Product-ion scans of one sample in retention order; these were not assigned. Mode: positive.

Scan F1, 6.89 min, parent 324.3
81.5 38
91.1 32
99.1 29
142.1 35
143.3 24
144.9 25
162.0 32
165.1 29
180.7 31
185.6 24
205.4 27
213.2 31
242.2 39
264.2 33
268.2 36
283.3 35
298.6 47
324.3 100

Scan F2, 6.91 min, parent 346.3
100.2 5
164.3 12
189.2 5
215.8 11
234.9 2
235.0 7
257.7 4
280.9 10
343.0 3
346.3 100

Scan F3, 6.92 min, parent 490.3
96.7 6
177.1 6
210.6 6
301.3 6
352.9 5
367.4 7
425.3 6
446.8 7
447.3 5
453.2 6
453.7 7
454.2 5
479.3 5
479.8 5
487.8 9
488.3 5
490.3 100
490.4 6

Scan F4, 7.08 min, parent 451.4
93.0 10
133.1 44
135.8 10
156.7 10
177.1 34
189.0 15
196.1 13
213.2 20
221.1 13
239.1 13
257.2 29
283.2 55
284.2 12
301.3 36
316.2 16
363.3 11
407.3 14
451.4 100

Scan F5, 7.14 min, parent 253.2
93.6 8
135.5 12
167.1 11
177.3 16
179.1 15
189.5 2
234.2 3
244.5 14
251.1 8
253.1 10
253.2 11
253.2 100

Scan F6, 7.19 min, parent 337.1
128.1 15
134.1 12
191.5 9
199.2 14
267.7 4
304.6 8
319.3 8
319.3 3
319.3 13
333.8 7
337.1 100

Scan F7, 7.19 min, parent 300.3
120.9 7
167.6 7
170.4 10
189.3 9
221.1 9
239.2 9
257.1 9
257.2 8
257.3 7
258.1 7
258.2 9
269.9 10
272.6 9
281.3 10
283.5 9
297.2 7
298.2 33
300.3 100

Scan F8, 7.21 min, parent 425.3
185.0 20
193.1 23
218.9 21
228.2 20
263.2 19
281.1 25
288.9 40
297.2 28
313.1 19
337.1 25
346.9 23
402.2 23
404.8 30
408.3 23
409.3 29
423.2 20
425.2 46
425.3 100

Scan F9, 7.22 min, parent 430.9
99.6 4
147.0 5
226.9 8
227.0 4
237.0 5
262.5 4
262.9 4
294.9 4
296.3 4
297.2 4
297.3 4
311.3 4
362.9 4
411.3 4
428.7 4
429.2 7
429.3 100
431.3 5

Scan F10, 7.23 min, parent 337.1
151.1 12
152.1 16
172.8 16
188.9 15
191.0 15
198.2 13
233.2 15
285.6 11
286.3 14
298.3 12
319.0 15
322.9 13
335.2 32
335.3 15
337.0 13
337.1 11
337.1 100
337.3 15

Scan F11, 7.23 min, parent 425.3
76.6 25
168.6 17
187.2 37
220.9 45
221.4 27
257.9 30
292.9 32
297.7 16
300.1 28
407.3 36
408.3 38
410.3 20
411.7 34
423.2 22
425.2 25
425.3 100

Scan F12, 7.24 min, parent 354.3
113.1 43
277.3 28
285.3 32
288.9 40
289.3 28
295.3 41
313.2 38
313.3 27
315.2 36
331.3 80
352.2 39
352.2 42
352.3 38
354.3 50
354.3 100

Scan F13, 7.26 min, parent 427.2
109.7 5
129.1 4
151.1 4
179.8 5
188.1 5
226.9 7
247.0 4
274.2 4
299.2 5
302.5 4
333.8 7
334.3 4
387.2 4
411.3 10
425.2 4
425.3 11
427.1 4
427.2 100

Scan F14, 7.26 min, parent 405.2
93.3 10
97.6 9
150.1 9
166.0 8
170.9 9
190.0 9
230.1 13
237.7 7
266.4 10
275.6 9
293.2 8
296.0 9
325.3 100
326.3 19
328.3 8
385.3 7
403.2 8
405.2 20

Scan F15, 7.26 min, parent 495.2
142.9 21
154.4 20
198.3 31
227.0 25
366.9 36
392.2 10
415.0 13
415.2 6
427.1 25
427.1 7
427.2 100
428.2 17
428.3 6
492.5 23
495.3 25

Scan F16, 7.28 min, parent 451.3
115.2 5
173.1 15
241.1 15
242.5 14
259.3 12
311.1 18
311.1 8
314.2 17
315.8 22
369.2 11
389.3 12
392.6 14
393.3 13
448.8 6
451.2 15
451.3 100

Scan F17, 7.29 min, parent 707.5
226.9 10
269.0 11
294.8 11
294.9 13
326.3 12
329.5 10
365.1 12
375.2 10
417.1 20
481.0 13
550.8 10
557.2 10
637.1 13
643.1 14
658.3 12
689.5 12
707.4 17
707.5 100

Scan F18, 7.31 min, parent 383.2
86.0 66
107.1 100
108.1 48
125.9 44
173.1 38
187.0 46
225.0 81
274.9 67
303.3 89
326.9 47
349.3 46
369.1 30
374.6 48
380.9 29
381.3 41
381.3 47
383.1 35
383.3 53

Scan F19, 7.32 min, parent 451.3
95.1 25
147.4 21
187.0 30
263.5 18
264.3 27
371.9 14
400.1 15
417.6 8
444.2 14
451.3 100

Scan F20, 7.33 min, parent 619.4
81.8 11
156.8 11
193.0 12
195.6 13
256.4 13
271.1 13
285.9 13
293.2 13
294.9 12
297.2 100
298.2 20
348.3 13
349.3 11
451.3 15
452.4 14
617.4 12
619.4 13
619.4 75

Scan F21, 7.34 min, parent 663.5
85.1 18
111.5 19
118.5 19
217.3 25
218.2 17
279.2 18
286.2 17
294.9 21
337.1 100
338.1 56
339.1 17
348.3 19
382.2 24
427.2 23
443.9 27
495.2 19
529.2 17
663.4 60

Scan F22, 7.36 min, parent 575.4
200.0 12
214.2 5
249.1 8
272.3 8
273.1 7
277.2 11
304.9 10
316.1 12
411.9 6
427.2 6
460.8 10
483.2 9
546.1 9
568.0 8
570.6 6
572.7 7
573.9 6
575.4 100

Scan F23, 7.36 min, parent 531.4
118.2 9
137.1 11
158.7 8
244.7 9
250.3 9
255.1 10
348.3 9
355.2 10
358.7 10
380.5 9
420.4 10
421.2 9
472.2 9
497.3 12
529.4 11
531.3 13
531.4 100
531.5 11

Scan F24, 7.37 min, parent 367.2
89.3 3
116.7 4
131.8 3
174.8 4
190.3 3
212.4 3
224.2 3
228.8 3
268.9 4
284.5 3
292.3 4
326.2 3
327.2 3
347.2 4
365.1 20
365.5 3
367.2 7
367.2 100

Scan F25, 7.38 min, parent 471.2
140.3 4
142.9 11
144.9 4
145.3 4
178.2 4
256.1 4
261.1 3
367.3 3
375.1 4
391.2 3
391.3 4
394.3 3
395.8 3
451.5 4
469.3 4
471.1 3
471.2 100
471.3 3

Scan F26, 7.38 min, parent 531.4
96.1 5
185.4 4
253.2 7
269.2 6
289.2 6
290.2 8
319.2 9
341.2 6
409.2 7
416.2 8
431.5 7
451.4 7
451.7 6
471.2 8
473.2 7
514.8 6
531.0 7
531.4 100

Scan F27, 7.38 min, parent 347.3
107.1 56
117.1 85
121.0 97
151.1 81
153.3 58
153.9 44
201.1 47
202.2 81
282.0 66
290.7 73
315.2 63
322.9 71
327.2 100
345.2 79
345.3 42

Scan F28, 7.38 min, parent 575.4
203.0 17
235.0 10
297.2 19
298.2 25
362.9 23
367.2 27
417.3 28
465.2 17
471.2 19
513.3 22
514.3 20
562.6 5
575.3 39
575.4 100
575.5 18

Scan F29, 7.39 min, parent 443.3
90.5 5
99.1 6
135.1 5
165.6 4
177.9 6
298.2 5
311.2 6
325.1 5
347.3 5
348.3 5
366.9 5
387.9 5
394.9 7
409.9 5
440.6 7
441.3 5
443.3 100
443.7 5

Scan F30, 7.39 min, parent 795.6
201.0 31
259.2 23
264.9 25
326.8 21
356.7 23
366.1 23
368.2 21
368.2 22
369.3 30
370.0 26
449.3 26
451.3 100
471.2 21
525.8 23
675.2 21
694.2 25
727.1 21
793.2 23

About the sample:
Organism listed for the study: Homo sapiens
Instrument: maXis
Dataset: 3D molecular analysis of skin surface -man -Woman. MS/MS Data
